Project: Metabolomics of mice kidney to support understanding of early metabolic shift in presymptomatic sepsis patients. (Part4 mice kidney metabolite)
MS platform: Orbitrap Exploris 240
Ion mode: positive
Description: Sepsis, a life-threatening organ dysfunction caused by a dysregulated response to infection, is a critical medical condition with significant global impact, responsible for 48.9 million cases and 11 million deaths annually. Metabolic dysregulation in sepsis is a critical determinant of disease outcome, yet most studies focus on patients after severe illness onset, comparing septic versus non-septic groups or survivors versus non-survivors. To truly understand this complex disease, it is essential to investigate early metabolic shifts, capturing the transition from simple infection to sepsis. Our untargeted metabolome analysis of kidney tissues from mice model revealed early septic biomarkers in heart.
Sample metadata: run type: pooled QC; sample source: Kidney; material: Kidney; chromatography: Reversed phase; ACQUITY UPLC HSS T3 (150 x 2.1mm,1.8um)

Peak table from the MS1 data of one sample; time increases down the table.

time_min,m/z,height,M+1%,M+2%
5.73,229.118,6.0e5,-,-
5.73,104.071,5.2e5,-,-
5.73,286.683,5.1e5,-,-
5.73,571.357,4.9e5,28,-
5.73,317.161,4.0e5,-,-
5.73,398.222,3.9e5,33,-
5.73,161.071,3.5e5,-,-
5.73,186.136,3.0e5,-,-
5.75,373.281,1.6e6,20,-
5.75,340.198,9.8e5,-,-
5.75,714.488,5.1e5,44,-
5.75,535.327,4.5e5,-,-
5.75,603.799,3.3e5,73,-
5.76,380.193,1.2e6,45,-
5.76,345.250,1.0e6,16,-
5.76,585.809,7.9e5,61,-
5.76,442.267,6.4e5,-,-
5.76,256.850,5.9e5,50,-
5.76,421.255,4.5e5,30,-
5.76,442.518,3.7e5,-,-
5.76,558.325,3.5e5,-,-
5.76,607.327,3.3e5,123,-
5.76,596.682,2.8e5,80,-
5.76,300.202,2.7e5,-,-
5.76,601.669,2.4e5,97,-
5.77,540.801,1.5e6,60,-
5.77,281.150,1.4e6,20,13
5.77,474.258,7.6e5,47,-
5.77,505.256,5.0e5,52,-
5.77,361.245,4.9e5,-,-
5.77,552.966,4.7e5,104,-
5.77,298.129,4.0e5,19,-
5.77,494.766,3.8e5,-,-
5.77,638.799,3.1e5,-,-
5.77,372.170,2.9e5,-,-
5.77,234.134,2.4e5,-,-
5.78,279.134,1.1e6,16,-
5.78,473.308,9.9e5,-,-
5.78,401.287,9.5e5,-,-
5.78,430.230,6.4e5,40,-
5.78,504.282,6.3e5,32,-
5.78,359.240,6.0e5,-,-
5.78,302.160,4.0e5,-,-
5.78,304.187,3.3e5,-,-
5.78,563.839,2.8e5,-,-
5.78,664.786,2.6e5,107,-
5.79,90.055,1.7e6,-,-
5.79,282.142,1.7e6,10,-
5.79,258.074,1.2e6,-,-
5.79,184.097,9.9e5,-,-
5.79,423.224,5.8e5,22,-
5.79,290.171,5.0e5,-,-
5.79,422.246,3.7e5,65,-
5.79,292.130,2.9e5,-,-
5.79,312.154,2.6e5,-,-
5.79,521.259,2.4e5,35,-
5.80,240.079,1.5e6,-,-
5.80,269.159,4.8e5,-,-
5.80,456.234,4.6e5,-,-
5.80,494.297,4.2e5,-,-
5.80,449.783,3.9e5,-,-
5.80,450.767,3.6e5,45,-
5.80,482.764,3.3e5,-,-
5.80,598.308,3.3e5,69,-
5.80,554.626,3.1e5,103,-
5.80,444.245,3.0e5,-,-
5.80,591.299,2.8e5,105,-
5.80,721.866,2.8e5,53,-
5.80,221.116,2.6e5,-,-
5.80,312.130,2.3e5,-,-
5.81,517.275,1.5e6,53,-
5.81,516.755,1.5e6,31,-
5.81,384.115,1.2e6,-,-
5.81,331.198,6.8e5,-,-
5.81,542.337,4.7e5,76,-
5.81,437.251,3.1e5,-,-
5.81,259.105,2.8e5,-,-
5.81,333.156,2.7e5,-,-
5.82,265.122,2.1e6,10,-
5.82,179.070,2.0e6,-,-
5.82,136.076,6.3e5,-,-
5.82,618.365,5.5e5,112,-
5.82,206.139,4.6e5,-,-
5.82,218.079,4.4e5,-,-
5.82,569.797,4.0e5,53,-
5.82,427.583,3.7e5,67,-
5.82,137.060,3.6e5,-,-
5.82,544.256,3.4e5,-,-
5.82,640.871,3.2e5,70,-
5.82,193.138,2.8e5,-,-
5.82,104.053,2.5e5,-,-
5.82,526.262,2.5e5,-,-
5.82,586.648,2.4e5,80,-
5.83,360.214,9.5e5,13,-
5.83,221.170,8.0e5,-,-
5.83,143.118,7.7e5,-,-
5.83,288.192,7.6e5,13,-
5.83,404.193,7.2e5,20,-
5.83,297.145,6.4e5,-,-
5.83,430.278,6.1e5,22,-
5.83,613.033,5.7e5,89,-
5.83,340.150,4.6e5,-,-
5.83,362.132,4.6e5,-,-
5.83,104.071,3.7e5,-,-
5.83,550.657,3.6e5,85,-
5.83,213.160,2.9e5,-,-
5.83,366.219,2.6e5,-,-
5.83,287.104,2.6e5,-,-
5.83,562.789,2.5e5,-,-
5.83,446.273,2.4e5,-,-
5.85,458.309,1.4e6,22,-
5.85,431.219,1.2e6,39,-
5.85,247.129,8.0e5,-,-
5.85,476.266,4.5e5,-,-
5.85,373.280,4.3e5,-,-
5.85,211.105,4.0e5,-,-
5.85,659.373,3.5e5,-,-
5.85,466.235,3.4e5,-,-
5.85,245.090,3.4e5,-,-
5.85,335.206,3.4e5,-,-
5.85,361.207,3.2e5,-,-
5.86,501.314,1.3e6,24,-
5.86,597.373,9.3e5,-,-
5.86,523.257,8.3e5,56,-
5.86,568.809,8.0e5,61,-
5.86,373.256,7.7e5,19,-
5.86,549.309,3.5e5,53,-
5.86,607.331,3.3e5,-,-
5.86,345.213,3.1e5,-,-
5.86,265.195,2.8e5,-,-
5.86,572.259,2.8e5,48,-
5.86,300.155,2.7e5,-,-
5.86,382.245,2.3e5,-,-
5.86,614.830,2.3e5,85,-
5.87,405.271,1.6e6,22,-
5.87,157.133,1.3e6,-,-
5.87,185.128,7.9e5,-,-
5.87,274.176,7.8e5,-,-
5.87,544.765,5.7e5,48,-
5.87,427.253,5.1e5,44,-
5.87,423.235,4.8e5,-,-
5.87,500.233,4.2e5,-,-
5.87,416.287,4.0e5,-,-
5.87,478.251,3.6e5,-,-
5.87,303.064,2.8e5,-,-
5.87,296.158,2.6e5,-,-
5.88,87.044,1.0e6,-,-
5.88,585.851,5.4e5,64,-
5.88,101.023,5.3e5,-,-
5.88,401.287,4.6e5,25,-
5.88,584.338,4.6e5,93,-
5.88,133.049,4.6e5,-,-
5.88,155.031,4.3e5,-,-
5.88,599.831,2.7e5,64,-
5.89,255.132,1.6e6,11,-
5.89,326.169,1.1e6,-,-
5.89,290.171,1.1e6,-,-
5.89,312.153,8.6e5,-,-
5.89,300.217,7.7e5,-,-
5.89,256.850,6.9e5,56,-
5.89,306.145,5.8e5,-,-
5.89,502.298,5.4e5,-,-
5.89,451.733,5.0e5,34,-
5.89,493.288,4.1e5,-,-
5.89,692.373,3.5e5,45,-
5.89,389.239,3.1e5,-,-
5.89,286.176,2.9e5,-,-
5.89,550.807,2.8e5,-,-
5.89,630.303,2.4e5,-,-
5.90,522.304,1.2e6,26,-
5.90,359.229,1.1e6,-,-
5.90,215.139,8.4e5,-,-
5.90,499.255,6.7e5,55,-
5.90,442.303,5.0e5,22,-
5.90,488.211,3.5e5,49,-
5.90,677.706,3.0e5,116,-
5.90,261.655,2.9e5,-,-
5.90,726.835,2.7e5,66,-
5.90,556.346,2.6e5,-,-
5.91,253.128,1.6e6,-,-
5.91,407.185,9.8e5,-,-
5.91,331.198,9.6e5,-,-
5.91,281.099,5.4e5,-,-
5.91,333.192,4.8e5,28,-
5.91,679.346,4.3e5,59,-
5.91,270.155,4.3e5,-,-
5.91,353.180,3.9e5,-,-
5.91,453.234,3.8e5,-,-
5.91,369.175,3.7e5,-,-
5.91,269.159,3.3e5,-,-
5.91,566.294,3.1e5,-,-
5.91,393.212,3.0e5,-,-
5.91,565.334,2.9e5,-,-
5.91,663.353,2.9e5,-,-
5.91,414.236,2.6e5,-,-
5.91,314.716,2.3e5,-,-
5.92,308.197,1.6e6,-,-
5.92,350.171,6.4e5,-,-
5.92,512.745,4.1e5,-,-
5.92,451.259,3.7e5,37,-
5.92,347.192,3.5e5,-,-
5.92,607.854,3.1e5,-,-
5.92,457.775,2.9e5,-,-
5.93,242.666,5.7e5,-,-
5.93,439.224,4.3e5,36,-
5.93,393.726,4.0e5,39,-
5.93,509.955,3.7e5,97,-
5.93,456.743,3.4e5,45,-
5.93,481.743,3.4e5,-,-
5.93,484.324,3.2e5,-,-
5.93,276.181,3.2e5,-,-
5.93,487.782,3.1e5,54,-
5.93,159.102,2.9e5,-,-
5.93,85.065,2.7e5,-,-
5.93,258.170,2.6e5,-,-
5.93,784.808,2.4e5,126,-
5.95,344.211,1.5e6,33,-
5.95,300.099,1.1e6,-,-
5.95,755.078,6.1e5,122,-
5.95,394.744,5.4e5,-,-
5.95,237.123,5.3e5,-,-
5.95,268.184,4.8e5,34,-
5.95,584.839,4.5e5,65,-
5.95,393.266,4.5e5,-,-
5.95,476.249,4.5e5,-,-
5.95,393.225,3.6e5,-,-
5.95,428.287,2.9e5,-,-
5.95,659.853,2.6e5,63,-
5.95,614.808,2.6e5,-,-
5.95,445.268,2.3e5,-,-
5.96,253.152,1.6e6,-,-
5.96,199.144,8.6e5,-,-
5.96,310.174,8.4e5,-,-
5.96,461.334,6.9e5,-,-
5.96,313.122,6.3e5,-,-
5.96,373.281,5.0e5,20,-
5.96,566.811,4.7e5,-,-
5.96,552.969,4.2e5,80,-
5.96,579.325,3.6e5,-,-
5.96,388.219,3.5e5,-,-
5.96,566.560,3.1e5,75,-
5.96,526.863,2.6e5,58,-
5.96,486.304,2.5e5,-,-
5.96,657.320,2.5e5,-,-
5.97,361.198,1.2e6,-,-
5.97,293.190,5.5e5,31,-
5.97,580.692,4.8e5,73,-
5.97,666.363,4.5e5,-,-
5.97,406.243,3.5e5,-,-
5.97,426.235,3.4e5,-,-
5.97,426.737,3.4e5,-,-
5.97,735.057,3.1e5,90,-
5.98,246.145,1.0e6,-,-
5.98,831.421,7.6e5,40,-
5.98,473.572,6.6e5,67,-
5.98,702.379,5.5e5,28,-
5.98,503.794,5.2e5,-,-
5.98,283.127,5.1e5,-,-
5.98,268.127,5.1e5,-,-
5.98,460.276,4.4e5,-,-
5.98,425.251,4.3e5,-,-
5.98,709.856,4.1e5,66,-
5.98,503.543,3.6e5,74,-
5.98,853.403,3.3e5,57,-
5.98,444.293,3.3e5,-,-
5.98,185.128,2.8e5,-,-
5.98,353.180,2.8e5,-,-
5.98,334.161,2.5e5,-,-
5.98,416.214,2.4e5,57,-
5.98,197.129,2.4e5,-,-
5.99,429.243,1.9e6,69,-
5.99,335.188,5.5e5,-,-
5.99,332.218,5.2e5,-,-
5.99,722.053,5.2e5,105,-
5.99,541.792,4.3e5,107,-
5.99,601.335,3.9e5,28,-
5.99,290.171,2.5e5,-,-
5.99,488.757,2.4e5,-,-
6.00,405.271,1.8e6,-,-
6.00,255.132,1.2e6,-,-
6.00,462.238,1.1e6,-,-
6.00,256.175,8.4e5,-,-
6.00,580.621,7.9e5,98,-
6.00,576.020,7.8e5,105,-
6.00,133.086,7.1e5,-,-
6.00,215.139,5.3e5,-,-
6.00,870.928,3.4e5,-,-
6.00,188.092,3.2e5,-,-
6.00,120.065,3.1e5,-,-
6.00,533.258,3.0e5,-,-
6.00,241.095,2.6e5,-,-
6.00,519.788,2.5e5,-,-
6.00,651.013,2.3e5,-,-
6.01,274.213,1.7e6,-,-
6.01,267.134,1.6e6,-,-
6.01,538.810,1.5e6,47,-
6.01,364.755,9.7e5,52,-
6.01,317.179,7.9e5,47,-
6.01,251.106,6.8e5,-,-
6.01,359.229,5.3e5,-,-
6.01,229.118,3.9e5,-,-
6.01,446.243,2.3e5,-,-
6.02,219.134,1.4e6,-,-
6.02,304.187,9.1e5,-,-
6.02,401.287,6.2e5,-,-
6.02,326.169,5.7e5,-,-
6.02,351.243,4.7e5,61,-
6.02,526.361,4.5e5,-,-
6.02,439.225,4.1e5,-,-
6.02,269.111,3.9e5,-,-
6.02,171.113,3.7e5,-,-
6.02,201.123,3.4e5,-,-
6.02,486.254,3.1e5,-,-
6.02,625.859,3.0e5,-,-
6.02,694.733,2.8e5,141,-
6.02,365.219,2.5e5,-,-
6.02,626.109,2.4e5,-,-
6.03,373.245,2.0e6,20,-
6.03,575.818,1.1e6,57,-
6.03,302.208,9.6e5,-,-
6.03,648.689,6.9e5,96,-
6.03,581.870,6.2e5,55,-
6.03,553.802,4.6e5,67,-
6.03,434.249,4.4e5,-,-
6.03,455.741,4.4e5,44,-
6.03,384.214,4.3e5,-,-
6.03,474.292,4.0e5,-,-
6.03,628.378,3.2e5,-,-
6.03,728.874,3.1e5,78,-
6.03,510.602,2.9e5,-,-
6.03,293.117,2.7e5,-,-
6.03,324.190,2.7e5,-,-
6.03,757.384,2.4e5,-,-
6.05,296.158,1.1e6,13,-
6.05,104.053,5.5e5,-,-
6.05,313.186,3.4e5,-,-
6.05,728.096,3.1e5,92,-
6.05,526.827,3.0e5,-,-
6.05,489.277,2.5e5,-,-
6.05,395.227,2.5e5,-,-
6.06,570.697,1.0e6,90,-
6.06,292.133,9.1e5,-,-
6.06,451.267,7.2e5,-,-
6.06,257.093,6.6e5,-,-
6.06,456.767,5.3e5,52,-
6.06,421.219,5.2e5,-,-
6.06,430.303,4.5e5,-,-
6.06,428.274,4.5e5,64,-
6.06,570.349,4.4e5,65,-
6.06,501.340,4.3e5,-,-
6.06,428.525,4.3e5,-,-
6.06,306.179,3.7e5,-,-
6.06,771.405,3.4e5,-,-
6.06,479.296,3.3e5,43,-
6.06,415.254,3.1e5,-,-
6.06,580.825,2.7e5,55,-
6.06,771.154,2.4e5,-,-
6.07,260.161,1.2e6,-,-
6.07,822.736,8.2e5,163,-
6.07,275.100,7.6e5,-,-
6.07,442.757,5.6e5,-,-
6.07,536.828,5.5e5,-,-
6.07,242.150,5.3e5,-,-
6.07,617.304,5.3e5,-,-
6.07,597.763,5.3e5,-,-
6.07,643.340,5.0e5,-,-
6.07,116.071,4.7e5,-,-
6.07,612.387,4.7e5,111,-
6.07,617.554,4.6e5,-,-
6.07,453.259,3.8e5,-,-
6.07,587.314,2.7e5,-,-
6.07,282.143,2.6e5,-,-
6.07,619.300,2.4e5,-,-
6.08,404.921,1.5e6,79,-
6.08,244.154,7.3e5,-,-
6.08,491.259,6.9e5,45,-
6.08,606.028,5.7e5,-,-
6.08,515.283,5.0e5,-,-
6.08,679.357,4.4e5,-,-
6.08,804.062,4.1e5,-,-
6.08,700.066,4.0e5,139,-
6.08,537.265,3.6e5,-,-
6.08,592.817,3.4e5,72,-
6.08,435.272,3.3e5,-,-
6.09,300.199,1.9e6,33,-
6.09,656.391,1.3e6,74,-
6.09,386.720,1.2e6,39,-
6.09,302.111,1.2e6,-,-
6.09,574.831,1.1e6,59,-
6.09,511.250,9.4e5,43,-
6.09,584.304,9.4e5,-,-
6.09,352.187,8.4e5,-,-
6.09,263.103,5.2e5,-,-
6.09,407.266,5.0e5,-,-
6.09,447.738,5.0e5,-,-
6.09,361.209,4.5e5,-,-
6.09,336.159,4.0e5,-,-
6.09,430.266,3.3e5,-,-
6.09,328.161,3.2e5,-,-
6.09,527.219,3.1e5,-,-
